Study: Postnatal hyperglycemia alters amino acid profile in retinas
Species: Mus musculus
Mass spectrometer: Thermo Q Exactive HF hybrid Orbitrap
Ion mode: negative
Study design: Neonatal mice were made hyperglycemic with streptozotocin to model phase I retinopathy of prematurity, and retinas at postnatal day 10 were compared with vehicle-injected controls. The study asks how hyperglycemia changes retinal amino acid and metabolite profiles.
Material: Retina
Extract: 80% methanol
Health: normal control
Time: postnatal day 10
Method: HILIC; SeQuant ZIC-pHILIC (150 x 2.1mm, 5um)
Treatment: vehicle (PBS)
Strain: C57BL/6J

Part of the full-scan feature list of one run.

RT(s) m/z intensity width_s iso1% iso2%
367 132.0554 3.7e5 23 - -
367 163.0614 2.5e5 23 6 -
367 131.0350 2.4e5 6 - -
367 133.0507 1.8e5 22 - -
367 121.0507 1.5e5 23 4 -
367 148.0504 1.5e5 22 6 3
367 157.0508 1.2e5 22 - -
367 122.0347 1.2e5 16 5 4
367 171.0665 1.2e5 22 - -
367 159.0664 1.1e5 22 - -
368 124.0061 5.4e5 17 2 4
368 136.0504 1.5e5 39 - -
370 73.0282 3.9e5 20 3 -
376 131.0350 2.0e5 31 - -
383 166.0167 1.3e6 20 3 3
383 130.0497 2.0e5 20 4 -
384 82.9529 8.9e5 14 - -
384 84.9499 3.0e5 14 - -
386 181.0496 1.0e6 18 8 1
389 327.0232 3.4e5 12 9 27
390 133.0507 1.4e5 19 - -
391 410.0870 1.7e5 13 13 4
396 196.0275 4.9e5 17 4 4
397 178.0168 1.1e6 16 4 3
397 305.0362 1.3e5 17 8 -
399 265.0437 2.3e5 19 9 -
399 487.1314 1.8e5 15 17 3
399 422.0870 1.1e5 13 14 12
401 111.0186 3.8e6 22 4 1
401 243.0616 2.4e6 20 9 1
402 103.0388 2.6e6 19 4 -
405 306.0573 6.1e5 21 10 2
405 279.0383 2.5e5 18 8 -
406 408.1406 7.2e5 14 17 2
406 418.1680 2.5e5 14 9 -
410 164.0704 4.3e6 17 9 -
410 174.0978 1.7e6 16 - -
412 89.0381 1.8e5 6 - -
412 379.1003 1.8e5 12 15 -
413 160.0603 4.9e5 17 6 -
413 245.0772 1.4e5 17 11 -
415 131.0350 1.4e5 21 - -
415 91.0287 1.3e5 25 - -
418 89.0230 5.2e7 8 - -
418 135.0299 3.8e6 18 4 -
418 293.0513 2.3e5 14 9 -
421 157.0120 5.5e5 19 - -
421 288.9855 2.7e5 14 - -
421 87.0076 1.1e5 19 - -
423 89.0229 6.1e7 10 4 1
423 187.0409 1.1e6 13 6 1
423 186.0445 2.3e5 13 - -
423 197.0047 2.3e5 20 6 -
425 89.0382 6.8e5 6 - -
425 89.0082 4.2e5 18 5 -
428 172.9568 1.0e6 18 - -
428 89.0380 5.5e5 4 - -
428 91.0387 1.4e5 6 - -
428 154.9461 1.2e5 18 - -
431 89.0080 3.0e5 6 - -
431 188.9383 1.4e5 17 - -
431 162.9589 1.2e5 17 - -
433 89.0380 1.3e5 15 - -
439 235.9528 4.5e5 24 - -
444 146.9647 4.1e6 17 0 1
444 130.0860 2.8e6 17 6 -
444 137.1032 1.1e6 17 - -
444 103.0136 2.2e5 15 - -
444 231.9428 1.1e5 10 - -
446 217.0821 1.6e5 14 7 -
446 123.9875 1.1e5 15 - -
455 119.0337 1.1e5 15 - -
457 128.0340 4.2e6 15 5 1
457 330.0685 6.4e5 16 9 2
457 134.0478 3.1e5 15 - -
457 155.0086 1.7e5 17 6 -
457 111.0187 1.3e5 21 3 -
457 264.1084 1.2e5 15 10 -
458 267.0728 7.0e6 18 11 1
458 535.1540 1.7e5 13 21 5
460 135.0299 1.3e6 18 4 -
460 289.0549 1.8e5 20 - -
460 351.0553 1.3e5 19 12 -
460 396.1155 1.2e5 11 17 -
462 160.0603 1.5e5 13 7 -
470 137.1032 1.3e6 15 - -
470 187.0714 4.2e5 14 6 -
473 178.0710 2.9e5 15 5 -
473 116.0704 1.7e5 16 6 -
475 126.9037 1.1e6 15 - -
475 144.0290 2.3e5 15 4 -
475 215.8368 1.7e5 18 - -
476 118.9170 1.5e5 9 - -
481 146.0446 2.6e6 15 4 -
481 322.0083 2.6e5 19 4 11
483 137.0344 2.8e5 14 6 -
484 148.0425 4.7e6 17 5 4
484 154.0563 1.5e6 16 - -
484 119.0337 4.0e5 16 3 -
487 203.0815 4.1e6 18 11 1
487 124.9901 2.1e6 14 2 4
487 114.9350 1.1e5 24 - -
488 189.0394 2.2e6 14 7 1
488 429.1537 1.3e5 15 23 -
489 225.0637 3.9e5 24 12 -
491 185.0210 2.6e5 13 4 -
492 189.0757 1.7e5 15 8 -
492 103.9977 1.1e5 463 - -
497 103.0136 5.2e5 14 2 -
497 155.0450 2.0e5 15 6 -
499 172.9568 1.4e6 64 - -
499 173.9564 1.2e5 62 - -
500 154.9462 1.7e5 63 - -
503 242.0776 3.9e5 17 9 -
506 232.9239 1.2e5 60 - -
507 151.0249 7.0e5 17 5 -
509 96.9762 1.2e5 168 - -
510 105.9347 1.7e5 215 - -
513 243.0615 1.0e6 17 10 1
513 163.0600 5.7e5 14 5 1
520 191.0187 2.6e6 19 6 1
520 150.0409 6.5e5 17 5 -
520 172.0230 1.1e5 15 4 -
521 129.0180 1.3e6 23 5 1
521 152.9946 2.6e5 15 4 -
524 144.9742 1.6e5 474 - -
527 162.9589 1.6e5 58 - -
529 100.9843 4.7e5 489 - -
529 95.9789 1.8e5 314 - -
529 76.9688 1.5e5 291 - -
531 188.9383 1.3e5 59 - -
537 116.0704 2.3e6 15 5 -
539 122.0842 7.3e5 15 - -
540 179.0550 1.3e6 15 6 1
542 304.0658 1.3e5 19 11 -
543 282.0837 1.5e6 19 10 1
547 149.0443 2.4e5 14 6 -
551 254.0147 5.4e5 30 7 3
551 118.9169 1.1e5 40 - -
554 114.0547 1.9e6 17 5 -
554 120.0685 5.0e5 15 - -
555 116.9272 6.7e5 33 - -
555 194.9048 3.4e5 30 - -
558 242.0403 1.7e5 26 10 -
563 354.0825 1.3e5 20 15 -
565 168.0767 2.3e5 12 8 -
566 180.0655 9.3e6 16 9 -
566 383.1218 1.1e6 14 17 2
566 354.0313 4.6e5 15 6 6
566 393.1493 3.4e5 15 11 -
566 372.0930 2.2e5 19 16 2
566 361.1401 1.6e5 11 19 -
568 190.0928 1.7e6 15 - -
568 287.0515 1.0e6 15 10 2
568 202.0475 6.8e5 23 9 -
568 111.0187 1.8e5 15 4 -
568 405.1038 1.4e5 18 - -
568 265.0436 1.2e5 14 11 -
572 135.0285 8.4e6 16 4 1
573 308.9946 1.2e5 13 4 10
575 327.0563 4.6e5 15 10 3
578 167.0199 1.4e5 14 4 -
580 96.9761 1.1e5 65 - -
583 106.0397 5.6e5 11 5 1
583 107.0350 1.9e5 10 3 -
584 222.0974 1.4e6 14 8 1
584 101.0231 5.4e5 15 3 -
587 245.0425 1.1e6 11 6 2
587 149.0443 2.3e5 13 5 -
587 163.0236 1.2e5 15 6 -
591 179.0550 3.7e5 16 6 -
594 111.0075 1.3e5 106 - -
598 162.9589 1.2e5 15 - -
600 215.0319 7.8e5 16 5 31
606 102.0548 1.5e5 18 5 -
607 270.9453 5.7e5 17 6 93
607 165.0393 5.5e5 19 5 -
607 78.9176 3.1e5 18 - -
607 214.7822 1.7e5 15 - -
607 216.7798 1.5e5 15 7 32
607 254.8814 1.3e5 14 - -
609 80.9156 3.8e5 17 - -
609 197.8069 1.4e5 15 - -
609 252.8835 1.3e5 14 - -
610 92.9268 3.4e5 14 - -
611 96.9685 4.5e6 15 1 37
611 134.8933 1.4e6 15 - -
611 208.9336 9.0e5 22 - -
611 210.9307 3.4e5 20 - -
611 145.0130 3.3e5 17 4 -
611 94.9238 2.6e5 12 - -
611 174.8278 1.8e5 21 - -
613 226.9956 5.7e6 24 6 34
613 170.8321 9.4e5 22 4 50
613 168.8351 5.9e5 22 - -
613 136.8904 4.5e5 14 - -
613 208.9849 2.6e5 35 6 33
613 226.0116 2.6e5 22 - -
613 132.8666 2.3e5 21 - -
613 169.8325 1.2e5 21 - -
